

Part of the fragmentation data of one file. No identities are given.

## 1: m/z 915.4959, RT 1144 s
m/z: 179.054,709.383,797.395,798.396,915.494
Abund: 8,8,44,20,999
